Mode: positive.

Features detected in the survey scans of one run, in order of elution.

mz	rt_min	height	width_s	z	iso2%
260.076	1.74	3.1e4	8	-	-
332.074	1.74	2.7e4	9	-	-
200.044	1.75	5.2e4	26	-	-
300.192	1.77	2.9e5	10	1	-
138.091	1.77	2.0e5	9	1	-
166.072	1.77	6.6e4	10	-	-
276.108	1.77	5.0e4	9	1	-
385.092	1.77	4.9e4	27	1	-
194.084	1.79	2.8e4	11	-	-
149.023	1.81	5.9e4	73	-	-
143.039	1.81	3.6e4	10	-	-
294.118	1.81	3.4e4	9	-	-
362.086	1.82	8.1e4	10	1	-
269.102	1.82	7.8e4	5	-	-
704.224	1.84	4.2e4	14	-	-
268.109	1.86	9.7e4	16	1	47
139.531	1.86	8.9e4	35	-	-
158.129	1.86	5.3e4	9	-	-
151.039	1.87	9.8e4	16	-	-
130.526	1.87	3.2e4	43	-	-
251.034	1.87	2.9e4	45	-	-
268.093	1.87	2.6e4	16	-	-
224.076	1.89	3.2e4	21	-	-
328.125	1.91	3.8e4	11	-	-
119.035	1.91	2.8e4	9	-	-
269.383	1.91	2.7e4	13	-	-
266.834	1.91	2.7e4	13	-	-
356.137	1.93	1.7e5	11	1	-
268.099	1.94	7.0e4	9	-	-
268.090	1.94	3.3e4	11	1	-
268.116	1.94	2.7e4	17	-	-
339.155	1.96	1.5e5	11	1	-
268.097	1.96	8.9e4	16	-	-
370.153	1.96	5.6e4	12	1	-
187.155	1.96	5.3e4	10	-	-
229.155	1.99	6.1e4	43	-	-
143.039	1.99	4.6e4	12	-	-
322.107	2.05	1.9e5	10	1	-
167.136	2.05	7.4e4	10	2	-
291.084	2.06	7.4e4	9	1	-
275.110	2.06	6.1e4	8	1	-
168.088	2.08	2.1e5	5	1	-
267.098	2.08	4.1e4	8	-	-
270.154	2.08	2.6e4	9	-	-
333.265	2.10	1.8e5	18	1	-
116.070	2.10	5.9e4	12	-	-
152.059	2.10	3.2e4	9	-	-
153.041	2.12	9.3e4	9	-	-
151.061	2.12	4.7e4	8	1	-
126.066	2.12	4.4e4	8	-	-
322.055	2.13	1.7e5	9	1	4
567.190	2.13	7.7e4	6	1	-
306.081	2.13	6.9e4	8	1	-
285.096	2.13	2.6e4	8	-	-
305.063	2.15	5.6e4	9	-	-
284.133	2.15	5.1e4	9	-	-
289.089	2.15	3.5e4	9	-	-
383.145	2.17	3.7e4	9	1	-
182.129	2.18	2.5e4	9	-	-
533.127	2.20	7.3e4	6	1	-
251.139	2.20	3.9e4	16	-	-
512.197	2.20	3.3e4	8	1	-
124.039	2.22	1.4e5	6	-	-
367.307	2.22	7.5e4	14	1	-
432.234	2.24	9.8e4	9	1	-
204.027	2.24	6.4e4	34	-	-
348.129	2.24	4.4e4	7	-	-
298.150	2.24	3.5e4	8	-	-
184.060	2.24	3.4e4	9	-	-
206.102	2.24	3.2e4	8	-	-
149.045	2.24	2.7e4	45	-	-
172.977	2.24	2.6e4	43	-	-
319.079	2.25	6.5e4	8	1	-
396.186	2.25	5.9e4	8	1	-
120.023	2.25	4.9e4	42	-	-
199.096	2.25	3.3e4	19	-	-
303.105	2.25	2.8e4	7	-	-
401.142	2.27	2.8e5	8	1	-
473.106	2.27	2.0e5	8	1	4
124.039	2.27	1.8e5	6	1	-
457.132	2.27	1.5e5	8	1	-
182.985	2.27	3.6e4	96	-	-
257.565	2.27	3.5e4	8	-	-
349.071	2.27	3.3e4	8	-	-
614.228	2.29	3.8e4	7	1	-
163.133	2.29	3.1e4	53	-	-
380.149	2.31	8.0e4	18	1	-
250.191	2.34	8.5e4	8	1	-
287.110	2.34	5.3e4	8	1	-
335.074	2.34	4.6e4	7	-	-
303.084	2.36	7.0e4	9	1	-
176.032	2.36	3.5e4	34	-	-
319.100	2.36	2.8e4	7	-	-
120.081	2.38	2.3e5	4	-	-
363.069	2.38	8.3e4	7	1	6
314.145	2.38	6.4e4	7	1	-
229.032	2.38	5.6e4	8	-	-
245.006	2.38	3.5e4	7	-	-
538.127	2.40	2.9e5	7	1	4
177.102	2.40	2.4e5	4	-	-
143.040	2.40	1.1e5	22	-	-
224.077	2.40	7.7e4	8	1	-
207.050	2.40	3.0e4	8	-	-
286.092	2.41	1.1e5	16	1	-
171.068	2.41	4.3e4	8	-	-
158.160	2.43	7.7e4	8	-	-
225.087	2.43	6.0e4	9	-	-
162.055	2.43	2.8e4	7	-	-
250.155	2.43	2.6e4	6	-	-
555.255	2.45	1.0e5	7	1	-
191.081	2.45	4.8e4	7	-	-
203.223	2.45	4.4e4	17	-	-
149.646	2.45	3.1e4	5	-	-
322.128	2.45	3.0e4	6	1	-
422.166	2.46	2.9e5	7	1	-
315.312	2.46	2.8e5	8	1	-
581.234	2.46	4.9e4	6	1	-
427.121	2.48	7.0e4	8	1	-
518.236	2.48	3.5e4	6	1	-
208.100	2.48	2.8e4	11	-	-
342.141	2.50	2.9e5	7	1	-
118.065	2.50	2.7e5	4	-	-
103.054	2.50	2.6e5	4	-	-
186.172	2.50	2.1e5	14	2	-
443.095	2.50	1.5e5	8	1	5
570.218	2.50	1.1e5	7	1	-
544.239	2.50	6.2e4	8	1	-
390.116	2.50	2.5e4	11	1	-
166.083	2.52	1.1e5	7	1	-
380.097	2.52	4.4e4	7	-	-
268.166	2.52	2.6e4	10	-	-
192.102	2.53	3.8e4	8	-	-
289.126	2.53	2.8e4	9	-	-
102.046	2.55	1.7e5	9	-	-
144.081	2.55	9.0e4	8	-	-
508.202	2.55	4.9e4	9	1	-
165.467	2.55	3.6e4	9	-	-
166.709	2.55	3.5e4	9	-	-
520.202	2.55	3.0e4	5	-	-
305.100	2.55	2.6e4	9	-	-
455.098	2.57	1.1e5	7	1	-
149.060	2.57	6.5e4	9	-	-
131.049	2.57	4.9e4	8	-	-
439.124	2.57	4.1e4	7	-	-
119.073	2.57	3.4e4	8	-	-
582.221	2.57	2.6e4	6	-	-
370.153	2.58	2.0e5	7	1	-
732.271	2.58	3.2e4	6	1	-
382.186	2.58	2.8e4	9	1	-
538.191	2.60	2.6e4	7	-	-
458.202	2.62	3.9e4	8	1	-
448.158	2.62	2.9e4	13	1	-
298.115	2.63	5.2e4	13	-	-
234.134	2.63	3.8e4	7	-	-
363.105	2.63	2.7e4	7	-	-
762.281	2.63	2.6e4	6	1	-
331.079	2.65	2.6e5	8	1	5
288.265	2.65	1.9e5	8	1	-
355.102	2.65	4.1e4	9	1	-
138.091	2.65	2.8e4	7	-	-
347.131	2.65	2.5e4	7	-	-
310.150	2.67	2.2e5	7	1	-
315.105	2.67	2.2e5	7	1	-
163.039	2.67	6.6e4	8	-	-
113.060	2.67	4.7e4	7	-	-
159.113	2.67	4.6e4	7	-	-
614.229	2.67	4.5e4	8	1	-
635.158	2.67	4.5e4	7	1	-
619.184	2.67	3.2e4	7	1	-
390.139	2.67	3.1e4	9	-	-
242.223	2.67	2.8e4	7	-	-
143.040	2.70	1.8e5	18	-	-
138.055	2.70	8.3e4	8	-	-
338.064	2.70	4.9e4	7	1	-
322.090	2.70	3.6e4	8	-	-
325.296	2.72	1.8e5	12	1	-
542.201	2.72	1.3e5	6	1	-
359.104	2.74	1.4e5	7	1	-
164.160	2.74	1.3e5	27	2	-
443.160	2.74	1.1e5	6	1	-
362.145	2.74	5.0e4	7	-	-
163.152	2.74	4.7e4	11	-	-
409.111	2.74	3.3e4	6	-	-
155.646	2.74	2.7e4	21	-	-
203.139	2.75	9.9e4	7	-	-
227.103	2.75	7.1e4	7	-	-
475.142	2.75	2.7e4	7	-	-
491.116	2.75	2.6e4	8	1	-
393.137	2.75	2.6e4	6	-	-
158.118	2.77	1.4e5	4	-	-
669.154	2.77	5.2e4	6	1	-
653.180	2.77	4.4e4	6	1	-
210.112	2.77	3.7e4	7	-	-
178.175	2.79	8.1e4	7	2	-
452.176	2.79	6.5e4	9	1	-
335.076	2.79	3.9e4	6	2	-
161.149	2.79	2.8e4	9	-	-
655.156	2.79	2.7e4	6	1	-
158.118	2.82	2.0e5	5	1	-
275.197	2.82	1.7e5	6	1	-
158.961	2.82	4.0e4	45	-	-
473.106	2.82	3.8e4	9	1	-
403.572	2.82	3.4e4	8	3	-
401.121	2.82	3.2e4	7	1	-
666.217	2.82	2.8e4	6	1	-
100.075	2.84	5.7e4	9	-	-
608.302	2.84	3.6e4	7	1	-
163.133	2.84	3.4e4	40	-	-
389.084	2.86	2.7e4	8	-	-
410.202	2.87	1.5e5	7	1	-
146.118	2.87	1.1e5	7	-	-
448.158	2.87	9.8e4	6	1	-
432.184	2.87	9.4e4	6	1	-
102.013	2.87	5.9e4	68	-	-
483.093	2.87	3.6e4	7	-	-
184.097	2.87	2.9e4	8	-	-
419.131	2.87	2.7e4	9	-	-
370.172	2.89	2.0e5	6	1	-
202.107	2.89	7.2e4	9	-	-
210.562	2.89	6.9e4	7	-	-
239.139	2.91	2.8e5	6	1	-
406.129	2.91	9.4e4	7	1	-
435.082	2.91	3.4e4	7	1	-
242.085	2.91	2.8e4	7	-	-
248.185	2.92	1.4e5	7	1	-
329.063	2.92	3.9e4	7	-	-
318.155	2.94	7.9e4	8	1	-
286.105	2.94	7.3e4	7	-	-
313.089	2.94	5.5e4	7	-	-
129.054	2.94	2.6e4	8	-	-
189.098	2.96	1.6e5	8	1	-
312.130	2.96	1.4e5	7	1	-
270.131	2.96	9.0e4	7	1	-
291.107	2.96	5.9e4	7	-	-
479.152	2.96	2.9e4	7	-	-
218.139	2.96	2.7e4	7	-	-
300.084	2.96	2.5e4	10	-	-
143.040	2.97	2.6e5	13	-	-
105.070	2.97	2.5e5	4	-	-
230.139	2.97	1.7e5	10	1	-
384.115	2.97	3.4e4	6	-	-
262.129	2.99	2.9e5	9	1	-
285.195	2.99	4.5e4	5	-	-
290.184	2.99	3.6e4	6	2	-
484.206	2.99	2.5e4	12	-	-
468.232	3.01	2.9e4	12	1	-
284.185	3.01	2.8e4	17	-	-
248.176	3.04	1.4e5	15	-	-
202.144	3.04	8.3e4	9	-	-
360.132	3.04	7.1e4	7	1	-
118.065	3.04	4.6e4	8	-	-
266.163	3.06	2.9e5	29	2	-
312.165	3.06	7.8e4	8	1	-
366.212	3.06	3.6e4	8	1	-
257.649	3.06	3.3e4	7	2	-
332.134	3.07	4.1e4	7	1	-
464.189	3.07	2.6e4	7	-	-
282.182	3.09	2.1e5	7	-	-
412.121	3.09	3.5e4	11	-	-
370.171	3.11	1.0e5	7	-	-
284.191	3.11	8.2e4	16	-	-
130.008	3.11	5.7e4	50	-	-
160.133	3.11	4.2e4	7	-	-
113.964	3.12	6.3e4	73	-	-
284.202	3.14	9.3e4	16	-	-
284.189	3.14	9.2e4	15	1	-
306.179	3.16	1.6e5	10	1	-
322.153	3.16	1.2e5	9	1	-
167.013	3.16	6.1e4	40	-	-
578.292	3.16	3.7e4	13	1	-
284.205	3.17	6.3e4	10	-	-
143.040	3.19	2.6e5	19	-	-
102.034	3.19	1.5e5	87	-	-
158.003	3.19	1.5e5	86	-	-
154.990	3.19	6.8e4	82	-	-
251.139	3.19	5.8e4	7	-	-
416.214	3.21	2.8e5	9	1	-
165.167	3.21	2.5e5	9	-	-
437.142	3.21	1.1e5	8	1	-
421.168	3.21	7.2e4	8	1	-
156.654	3.21	6.7e4	8	-	-
120.023	3.21	5.0e4	43	-	-
312.265	3.21	5.0e4	21	-	-
504.189	3.21	3.3e4	8	2	-
285.194	3.21	2.8e4	8	-	-
118.086	3.22	7.3e4	41	-	-
102.091	3.22	5.1e4	6	-	-
506.187	3.22	4.8e4	6	1	-
527.116	3.22	3.6e4	6	1	-
204.159	3.24	1.3e5	7	1	-
438.221	3.24	3.7e4	17	1	-
125.986	3.24	3.2e4	64	-	-
454.195	3.24	3.2e4	17	1	-
480.208	3.26	1.0e5	7	1	-
501.137	3.26	7.3e4	8	1	-
112.112	3.29	1.2e5	9	-	-
556.217	3.29	3.2e4	13	1	-
248.186	3.31	2.4e5	9	1	-
203.223	3.31	2.1e5	9	1	-
312.301	3.31	1.1e5	9	1	-
184.169	3.31	1.0e5	9	1	-
129.139	3.31	8.8e4	7	-	-
134.125	3.31	7.2e4	6	-	-
148.642	3.31	6.7e4	8	-	-
272.270	3.31	5.3e4	8	1	-
238.217	3.31	4.6e4	9	-	-
384.169	3.31	4.0e4	8	1	-
392.149	3.31	3.7e4	10	-	-
176.107	3.34	1.2e5	8	-	-
625.803	3.34	8.3e4	10	2	-
329.318	3.36	5.1e4	15	1	-
554.158	3.36	4.7e4	8	1	-
411.123	3.36	4.5e4	9	1	-
695.352	3.36	3.7e4	6	1	-
416.225	3.36	3.0e4	15	-	-
444.135	3.37	1.4e5	9	-	-
222.065	3.37	1.3e5	9	2	-
429.133	3.37	1.2e5	10	1	-
631.198	3.37	1.0e5	6	1	-
517.155	3.37	5.3e4	6	1	-
128.062	3.37	3.6e4	8	-	-
424.149	3.37	3.5e4	7	2	-
809.148	3.37	3.5e4	7	1	-
459.095	3.37	3.1e4	9	-	-
405.176	3.37	3.1e4	8	1	-
161.096	3.37	2.6e4	7	-	-
469.145	3.39	2.1e5	6	1	-
257.649	3.39	1.7e5	7	2	-
189.091	3.39	1.6e5	8	1	-
225.112	3.39	1.1e5	8	1	-
147.080	3.39	7.9e4	8	-	-
468.247	3.39	7.9e4	6	2	-
458.087	3.39	4.5e4	10	-	-
129.070	3.39	4.2e4	9	-	-
277.093	3.39	3.6e4	7	-	-
222.112	3.39	3.0e4	8	-	-
367.270	3.41	1.1e5	8	1	-
158.081	3.41	4.8e4	7	-	-
217.072	3.41	4.3e4	7	-	-
563.307	3.41	3.3e4	9	1	-
897.343	3.41	3.2e4	7	1	-
143.085	3.41	2.9e4	7	-	-
293.186	3.41	2.8e4	6	-	-
146.060	3.42	2.8e5	3	-	-
144.081	3.42	1.4e5	3	-	-
529.302	3.42	1.4e5	7	1	16
527.287	3.42	1.0e5	8	1	-
264.147	3.42	5.8e4	7	2	-
545.297	3.42	5.4e4	7	1	-
370.171	3.42	2.9e4	9	-	-
690.325	3.44	6.3e4	9	2	-
136.062	3.44	2.6e4	7	-	-
254.180	3.45	5.7e4	14	-	-
236.176	3.47	2.9e5	13	1	-
170.060	3.47	1.4e5	7	1	-
159.092	3.47	1.2e5	7	1	-
237.087	3.47	6.1e4	7	-	-
667.270	3.47	4.3e4	7	1	-
488.170	3.47	2.8e4	8	-	-
160.076	3.47	2.8e4	7	-	-
143.040	3.49	2.4e5	4	-	-
501.137	3.49	8.7e4	13	1	-
132.081	3.49	7.5e4	7	-	-
255.184	3.49	4.6e4	11	1	-
115.054	3.49	3.0e4	7	-	-
130.065	3.49	2.7e4	8	-	-
346.132	3.50	1.6e5	9	1	3
209.092	3.50	6.2e4	12	1	-
292.142	3.50	5.3e4	10	-	-
276.168	3.50	5.0e4	12	1	-
254.193	3.52	7.8e4	11	1	78
456.153	3.52	3.7e4	8	1	-
339.312	3.54	5.7e4	8	1	-
340.160	3.54	4.6e4	7	-	-
188.074	3.54	4.2e4	9	-	-
254.177	3.54	3.1e4	9	-	-
203.114	3.55	2.9e5	7	1	-
252.171	3.55	2.7e5	7	-	-
324.155	3.55	7.1e4	7	-	-
186.149	3.55	6.1e4	8	-	-
553.153	3.55	5.9e4	7	-	-
438.197	3.55	4.1e4	7	1	-
532.224	3.55	4.0e4	7	1	-
537.179	3.55	3.9e4	6	1	-
397.354	3.57	4.8e4	20	-	-
485.163	3.57	4.1e4	15	1	-
390.176	3.57	3.8e4	7	1	-
289.212	3.57	2.6e4	7	-	-
401.114	3.59	1.2e5	7	1	-
642.224	3.59	3.3e4	6	1	-
428.213	3.59	2.9e4	11	-	-
325.092	3.59	2.7e4	8	-	-
230.175	3.60	2.2e5	11	1	-
222.160	3.60	2.0e5	7	1	-
718.201	3.60	9.9e4	14	1	-
460.265	3.60	4.7e4	8	1	-
143.040	3.62	2.6e5	31	1	-
529.302	3.62	1.1e5	8	1	-
181.049	3.62	4.6e4	8	-	-
114.091	3.62	3.8e4	8	-	-
